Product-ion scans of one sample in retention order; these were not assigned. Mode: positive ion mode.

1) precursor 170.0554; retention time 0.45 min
116.996[4235]; 124.085[3559]; 125.090[3390]; 130.096[3899]; 131.993[2203]; 136.079[8471]; 141.038[9999]; 152.007[7458];
153.033[3559]; 158.030[5594]; 158.090[2712]; 159.010[4405]; 163.965[3559]

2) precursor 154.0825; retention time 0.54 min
109.985[416]; 110.033[2120]; 110.070[395]; 111.983[1601]; 116.988[811]; 128.984[1123]; 130.963[333]; 132.029[541];
132.954[853]; 133.012[499]; 136.015[2702]; 154.081[9999]

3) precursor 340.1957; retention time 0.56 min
84.045[355]; 86.094[1183]; 118.059[255]; 122.068[246]; 128.986[282]; 130.087[455]; 132.100[9999]; 133.106[892];
134.045[346]; 134.104[218]; 136.074[391]; 144.028[209]; 153.995[209]; 156.978[264]; 163.967[227]; 167.087[273];
170.038[264]; 175.114[227]; 176.981[246]; 177.034[255]; 182.080[209]; 197.945[227]; 211.003[410]; 216.892[255];
227.105[200]; 237.026[236]; 241.989[218]; 247.029[264]; 269.000[227]; 276.054[246]; 279.045[282]; 280.023[200];
280.048[282]; 298.938[209]; 321.015[218]; 338.185[1028]

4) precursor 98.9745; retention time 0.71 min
98.974[9999]

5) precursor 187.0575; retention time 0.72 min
84.958[967]; 98.975[3986]; 100.970[495]; 112.085[707]; 116.984[1745]; 125.985[1273]; 128.937[283]; 128.984[495];
130.088[519]; 130.961[401]; 140.002[1650]; 143.998[401]; 145.010[1792]; 145.952[1675]; 157.990[731]; 158.011[377];
158.105[590]; 159.010[660]; 160.042[637]; 162.969[590]; 165.961[590]; 187.056[9999]

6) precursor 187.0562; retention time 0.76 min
84.960[1054]; 86.093[694]; 98.974[7299]; 116.987[1850]; 125.982[514]; 127.034[617]; 127.956[488]; 128.988[771];
140.001[2956]; 141.954[591]; 143.116[1671]; 143.994[591]; 144.063[591]; 145.960[797]; 146.013[1054]; 158.013[1285];
159.964[565]; 160.972[437]; 161.015[2802]; 162.014[1157]; 162.990[617]; 163.020[514]; 176.095[411]; 178.973[643];
181.031[694]; 183.017[848]; 187.056[9999]

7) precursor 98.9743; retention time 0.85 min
98.940[1068]; 98.973[9999]; 99.002[1100]; 99.097[647]

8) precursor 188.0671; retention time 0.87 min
86.094[4326]; 98.976[6508]; 104.902[674]; 114.057[1150]; 114.110[1071]; 116.955[674]; 116.979[1983]; 118.980[992];
128.985[2063]; 134.996[873]; 142.081[1310]; 142.118[952]; 143.001[2301]; 143.119[833]; 145.951[2182]; 146.997[555];
147.108[952]; 159.967[912]; 165.007[1389]; 171.105[2182]; 188.065[9999]

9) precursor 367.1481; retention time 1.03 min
81.033[764]; 120.079[983]; 128.058[1026]; 132.084[633]; 136.058[1310]; 144.079[1659]; 156.078[1201]; 164.061[786];
165.977[655]; 166.089[961]; 170.058[1376]; 174.028[808]; 182.033[633]; 182.062[1113]; 184.075[1528]; 188.067[568];
198.057[699]; 201.122[677]; 202.083[961]; 205.093[1681]; 222.037[633]; 229.092[1288]; 230.077[2358]; 235.011[1157];
247.102[2773]; 254.085[851]; 271.106[1179]; 274.102[764]; 276.088[655]; 276.999[1005]; 293.006[742]; 295.335[677];
314.113[786]; 321.132[633]; 331.121[1157]; 367.148[9999]

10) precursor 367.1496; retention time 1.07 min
102.057[761]; 110.974[617]; 118.087[659]; 136.058[947]; 144.044[617]; 145.084[617]; 155.074[699]; 158.094[555];
161.072[576]; 168.081[1872]; 168.977[638]; 170.061[2202]; 175.935[638]; 184.072[1708]; 188.070[905]; 211.012[967];
212.062[1584]; 230.082[2571]; 234.983[576]; 235.008[2016]; 236.975[659]; 247.068[1008]; 247.103[1049]; 249.971[617];
253.026[1564]; 258.111[699]; 284.088[741]; 292.020[576]; 294.135[947]; 297.073[576]; 303.062[638]; 314.102[761];
323.005[741]; 337.204[638]; 365.140[905]; 367.152[9999]

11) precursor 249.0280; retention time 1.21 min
100.988[1146]; 118.081[529]; 126.055[1101]; 128.982[529]; 129.068[705]; 140.968[1410]; 142.999[1101]; 156.073[485];
158.098[617]; 161.011[1322]; 162.981[837]; 164.066[1101]; 165.005[1806]; 167.085[1101]; 180.977[881]; 183.020[1498];
184.092[1806]; 188.065[1146]; 188.877[705]; 189.004[2335]; 192.923[749]; 202.998[837]; 204.026[1189]; 207.015[9999];
219.990[617]; 222.043[3435]; 225.025[1763]; 227.933[529]; 230.097[1717]; 240.034[837]; 247.123[837]

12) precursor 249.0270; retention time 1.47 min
116.985[677]; 130.999[1274]; 131.019[876]; 132.009[876]; 136.059[1274]; 142.946[677]; 144.061[558]; 144.990[717];
147.000[2071]; 159.006[837]; 161.008[1514]; 163.026[837]; 168.009[1195]; 170.044[1394]; 171.031[597]; 174.973[757];
177.021[837]; 178.007[717]; 185.120[837]; 187.108[757]; 189.007[9999]; 189.117[438]; 203.015[518]; 205.099[1036];
207.015[7607]; 215.884[1075]; 216.981[876]; 218.997[677]; 222.029[796]; 225.037[1315]; 226.995[717]; 229.039[1195];
247.101[757]

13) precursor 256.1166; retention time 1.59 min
85.024[487]; 98.972[560]; 111.981[438]; 113.019[754]; 130.951[389]; 131.022[608]; 139.064[413]; 139.103[511];
140.967[608]; 142.951[560]; 147.106[560]; 154.977[535]; 155.973[9999]; 156.987[900]; 158.934[730]; 163.072[803];
171.986[462]; 173.982[1192]; 174.965[1167]; 192.981[584]; 193.007[438]; 193.024[705]; 196.995[560]; 200.951[487];
211.089[681]; 212.999[584]; 214.950[608]; 214.989[827]; 215.996[511]; 216.095[413]; 216.772[730]; 217.201[389];
220.860[341]; 253.825[438]; 256.117[6230]

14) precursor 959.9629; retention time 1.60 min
159.026[1034]; 312.933[776]; 345.851[776]; 375.039[1293]; 591.741[991]; 605.651[991]; 610.954[776]; 649.897[1551];
656.911[905]; 677.982[905]; 711.973[1379]; 715.560[991]; 718.590[819]; 725.922[862]; 740.814[819]; 770.419[1120];
774.061[1594]; 785.731[1853]; 786.837[1078]; 789.977[819]; 796.367[1379]; 797.746[1034]; 806.525[1164]; 812.505[862];
813.914[905]; 819.326[1207]; 831.955[1250]; 847.316[905]; 854.611[733]; 866.858[776]; 872.017[1120]; 875.423[733];
921.997[2026]; 955.897[905]; 957.977[1379]; 959.963[9999]

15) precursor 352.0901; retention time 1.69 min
97.027[6147]; 112.027[1323]; 112.050[9999]; 145.061[1050]; 156.959[817]; 158.954[895]; 159.016[1206]; 163.031[1050];
173.047[1089]; 177.008[934]; 191.181[662]; 192.988[467]; 193.055[1089]; 201.117[467]; 204.090[1167]; 206.049[856];
208.251[467]; 225.035[2412]; 240.036[778]; 245.017[1167]; 248.054[428]; 254.834[973]; 258.065[1128]; 263.155[739];
267.141[817]; 268.107[1206]; 270.045[1089]; 276.033[1206]; 285.116[662]; 290.181[662]; 292.928[662]; 331.201[739];
334.017[506]; 335.077[778]; 344.982[778]; 347.944[1478]

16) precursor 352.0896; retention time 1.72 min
97.023[2597]; 98.027[1494]; 112.018[1210]; 112.048[9999]; 117.065[925]; 124.036[854]; 132.995[1637]; 136.060[961];
148.055[676]; 158.992[783]; 168.041[890]; 177.033[925]; 184.929[961]; 231.041[1708]; 235.042[605]; 239.085[854];
247.922[890]; 262.951[890]; 263.243[854]; 276.078[783]; 281.080[997]; 286.904[712]; 288.940[1103]; 291.015[854];
291.884[997]; 303.115[676]; 306.060[676]; 307.049[1067]; 308.873[818]; 309.089[1352]; 311.073[783]; 314.031[854];
325.146[641]; 335.316[1352]; 336.118[676]; 347.194[1210]

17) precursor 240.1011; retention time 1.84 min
86.017[690]; 98.975[3635]; 138.963[659]; 154.974[721]; 156.979[2101]; 158.971[878]; 158.991[1222]; 160.998[752];
166.089[533]; 175.054[1003]; 175.110[752]; 176.025[846]; 177.006[1787]; 177.164[752]; 180.974[940]; 184.946[596];
190.966[690]; 195.015[470]; 197.159[815]; 198.005[784]; 208.904[596]; 223.007[909]; 240.102[9999]

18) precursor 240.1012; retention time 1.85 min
83.091[795]; 98.973[1590]; 100.979[750]; 112.048[1136]; 131.047[295]; 140.003[750]; 144.066[659]; 157.054[454];
158.006[1159]; 158.984[568]; 166.065[750]; 177.008[1159]; 182.971[750]; 194.101[386]; 195.024[637]; 196.111[1205];
197.913[432]; 204.975[386]; 212.947[568]; 240.098[9999]

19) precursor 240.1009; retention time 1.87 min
78.966[568]; 97.098[723]; 98.975[1809]; 135.120[568]; 137.956[646]; 149.059[698]; 152.942[723]; 153.055[620];
157.121[439]; 158.068[698]; 165.074[775]; 168.079[491]; 168.963[646]; 172.960[517]; 174.974[465]; 177.011[1344];
181.076[465]; 186.086[491]; 194.098[413]; 196.105[543]; 197.079[517]; 198.100[388]; 210.941[284]; 218.035[672];
221.024[465]; 234.027[439]; 234.863[672]; 240.101[9999]

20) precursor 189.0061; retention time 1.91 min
83.081[1124]; 98.974[9252]; 100.991[1349]; 101.970[936]; 102.969[674]; 116.986[3332]; 117.962[1048]; 118.999[1199];
120.969[899]; 128.072[749]; 132.999[1161]; 134.965[1011]; 135.167[749]; 141.968[787]; 142.033[899]; 143.003[2734];
144.008[899]; 144.975[1161]; 146.995[2922]; 147.065[412]; 161.008[1461]; 162.013[1835]; 162.953[674]; 165.003[1311];
169.986[412]; 179.015[1161]; 179.048[1311]; 189.007[9999]

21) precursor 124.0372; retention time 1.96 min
80.048[2012]; 113.957[549]; 124.037[9999]

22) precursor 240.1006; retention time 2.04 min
98.975[4189]; 111.982[792]; 127.048[528]; 132.959[944]; 138.962[641]; 139.998[1660]; 158.991[906]; 170.915[906];
172.951[755]; 174.978[906]; 177.215[604]; 181.029[755]; 181.082[830]; 193.021[1132]; 195.123[906]; 196.103[906];
197.110[679]; 211.144[1019]; 212.107[755]; 240.099[9999]

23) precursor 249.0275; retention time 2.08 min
98.976[3491]; 102.057[1034]; 116.974[948]; 132.954[733]; 143.000[2284]; 150.967[1379]; 158.976[776]; 160.972[1078];
161.009[1034]; 163.208[819]; 176.989[603]; 189.005[9999]; 191.024[819]; 207.019[3061]; 208.030[1207]; 221.016[1940];
222.988[1250]; 224.926[948]; 224.988[862]; 225.029[991]; 230.151[1293]; 247.142[1078]

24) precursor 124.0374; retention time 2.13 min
79.052[744]; 80.049[893]; 101.012[1161]; 111.001[1101]; 121.011[1101]; 124.038[9999]

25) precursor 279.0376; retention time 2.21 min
98.974[9999]; 109.100[1188]; 145.041[842]; 145.084[1188]; 146.025[1782]; 146.996[990]; 149.020[2673]; 158.994[6635];
169.157[2822]; 175.055[544]; 177.004[7773]; 178.013[1931]; 191.086[1089]; 192.016[1683]; 195.016[3515]; 196.019[1485];
202.014[1286]; 205.089[693]; 206.011[990]; 207.015[1881]; 213.068[1139]; 217.055[1387]; 218.028[1286]; 219.989[842];
233.239[990]; 237.015[1387]; 237.033[891]; 249.027[891]; 251.083[2129]; 255.042[594]; 255.964[1188]; 262.944[891];
272.893[1139]; 277.115[842]

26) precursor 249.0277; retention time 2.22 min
84.075[1091]; 98.977[4409]; 104.051[1817]; 112.993[1455]; 115.060[1182]; 119.034[1227]; 128.984[1318]; 130.973[1045];
134.993[1182]; 136.057[2181]; 143.002[5864]; 143.993[1000]; 145.954[1363]; 147.076[1091]; 158.061[773]; 159.065[1136];
165.988[1000]; 177.003[637]; 178.113[1682]; 181.038[1136]; 185.035[954]; 189.007[9999]; 202.913[682]; 203.995[1182];
204.061[1273]; 206.969[1136]; 207.021[7817]; 209.026[954]; 216.091[773]; 223.107[909]; 225.029[909]; 230.120[909];
230.174[1182]; 232.073[1318]

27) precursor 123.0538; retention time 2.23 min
122.025[781]; 122.568[841]; 123.054[9999]; 123.321[360]

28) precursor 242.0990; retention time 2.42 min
97.027[1239]; 98.976[3718]; 107.087[1068]; 113.063[1239]; 120.078[555]; 144.012[555]; 147.952[1111]; 153.011[1025];
154.052[983]; 156.901[641]; 157.084[1282]; 158.996[812]; 162.939[983]; 162.985[1025]; 165.017[983]; 168.980[854];
176.033[983]; 178.977[1111]; 186.069[1495]; 188.040[1196]; 194.968[684]; 200.984[769]; 207.026[897]; 221.041[1581];
224.985[513]; 242.098[9999]

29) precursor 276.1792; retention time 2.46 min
85.028[1644]; 98.974[2434]; 101.048[757]; 110.068[691]; 121.064[658]; 124.040[822]; 134.973[1053]; 139.981[987];
142.949[757]; 145.046[954]; 150.972[592]; 155.972[2269]; 156.955[559]; 159.006[757]; 173.959[757]; 174.901[822];
174.961[954]; 174.984[691]; 177.009[855]; 185.007[954]; 189.004[855]; 191.970[1743]; 192.973[592]; 193.000[1086];
195.023[1250]; 205.963[1382]; 206.968[691]; 208.109[888]; 210.978[789]; 214.995[592]; 217.083[691]; 218.026[625];
231.047[592]; 232.968[757]; 254.722[625]; 276.179[9999]

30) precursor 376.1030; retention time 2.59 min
97.029[1134]; 136.060[9999]; 138.069[1168]; 140.054[756]; 183.010[997]; 188.066[893]; 210.950[790]; 213.992[1065];
214.018[687]; 245.966[653]; 250.978[550]; 251.949[825]; 257.998[962]; 261.055[515]; 264.954[756]; 276.067[1478];
276.095[756]; 277.080[550]; 279.891[721]; 294.083[893]; 304.921[584]; 319.089[584]; 321.004[1134]; 323.206[1065];
326.064[653]; 333.076[653]; 333.959[619]; 335.166[619]; 335.860[721]; 337.186[721]; 337.900[481]; 347.062[1237];
353.112[790]; 355.918[825]; 357.156[653]; 376.107[3059]

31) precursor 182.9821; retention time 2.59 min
84.953[1521]; 97.967[875]; 109.058[912]; 113.960[2700]; 124.069[798]; 125.018[837]; 136.074[798]; 139.092[494];
141.957[9999]; 150.962[989]; 158.972[1559]; 159.968[875]; 160.980[1673]; 168.970[1597]

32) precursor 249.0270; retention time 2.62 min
84.077[623]; 98.976[2361]; 102.978[590]; 116.988[557]; 128.987[525]; 131.002[459]; 133.959[590]; 143.002[721];
149.919[984]; 159.007[590]; 160.983[1443]; 161.000[885]; 172.036[721]; 177.915[1410]; 189.007[9999]; 189.228[984];
195.920[623]; 199.105[853]; 202.070[721]; 206.978[688]; 207.013[3574]; 222.967[754]; 225.945[655]; 230.078[590];
231.070[951]

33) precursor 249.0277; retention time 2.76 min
98.974[1465]; 100.993[842]; 116.984[806]; 130.958[879]; 143.001[989]; 156.076[842]; 158.971[879]; 160.974[1099];
161.011[842]; 164.991[622]; 174.993[659]; 180.034[1245]; 189.002[5385]; 197.021[1099]; 200.965[1794]; 202.944[1172];
207.017[9999]; 208.018[622]; 212.993[879]; 222.975[769]; 224.990[732]; 225.029[1758]; 249.029[879]

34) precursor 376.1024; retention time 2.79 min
86.095[1049]; 88.095[629]; 97.030[664]; 104.051[664]; 130.060[909]; 136.060[9999]; 137.043[699]; 146.061[1153];
148.057[1468]; 153.057[734]; 173.038[769]; 205.095[3357]; 209.886[839]; 227.046[629]; 229.113[2483]; 245.018[909];
253.963[1014]; 261.054[699]; 272.965[944]; 273.935[874]; 276.079[3950]; 277.063[874]; 283.995[734]; 289.033[909];
295.976[664]; 299.129[594]; 308.090[699]; 314.064[594]; 314.664[839]; 315.204[804]; 336.021[629]; 350.976[629];
351.080[664]; 354.013[1049]; 368.991[1049]; 376.103[7060]

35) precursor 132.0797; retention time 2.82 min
88.019[859]; 98.972[825]; 100.986[790]; 105.063[859]; 115.052[859]; 121.008[790]; 132.079[9999]

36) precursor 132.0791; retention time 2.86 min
86.096[978]; 90.902[356]; 100.944[445]; 115.048[463]; 117.056[409]; 128.022[534]; 132.080[9999]

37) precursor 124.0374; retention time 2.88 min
80.049[2194]; 83.058[1064]; 113.989[1742]; 124.038[9999]

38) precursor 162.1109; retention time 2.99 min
85.025[1024]; 85.984[1262]; 98.972[1160]; 100.955[956]; 108.016[1330]; 117.068[785]; 127.040[716]; 139.016[512];
142.992[887]; 143.017[751]; 145.005[1399]; 146.019[546]; 146.995[716]; 150.032[1092]; 162.109[9999]

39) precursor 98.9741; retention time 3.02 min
77.997[500]; 87.004[1813]; 98.974[9999]

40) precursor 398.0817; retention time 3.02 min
136.061[1450]; 148.993[2597]; 156.074[574]; 158.042[785]; 161.091[785]; 169.991[755]; 185.096[1148]; 185.165[755];
186.122[634]; 188.052[634]; 200.023[574]; 213.000[725]; 213.117[1782]; 225.129[725]; 228.975[997]; 238.905[634];
244.093[936]; 250.091[2810]; 254.974[574]; 263.028[574]; 264.017[604]; 272.081[1813]; 298.185[755]; 304.988[967];
314.928[936]; 326.038[876]; 327.171[634]; 337.399[967]; 353.198[755]; 355.128[967]; 356.948[906]; 359.883[815];
370.111[695]; 381.111[725]; 390.462[906]; 398.086[9999]

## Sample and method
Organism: Mus musculus
MS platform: maXis
Preparation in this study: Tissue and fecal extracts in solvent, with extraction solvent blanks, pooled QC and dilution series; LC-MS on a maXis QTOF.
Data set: CalTech murine model autism study
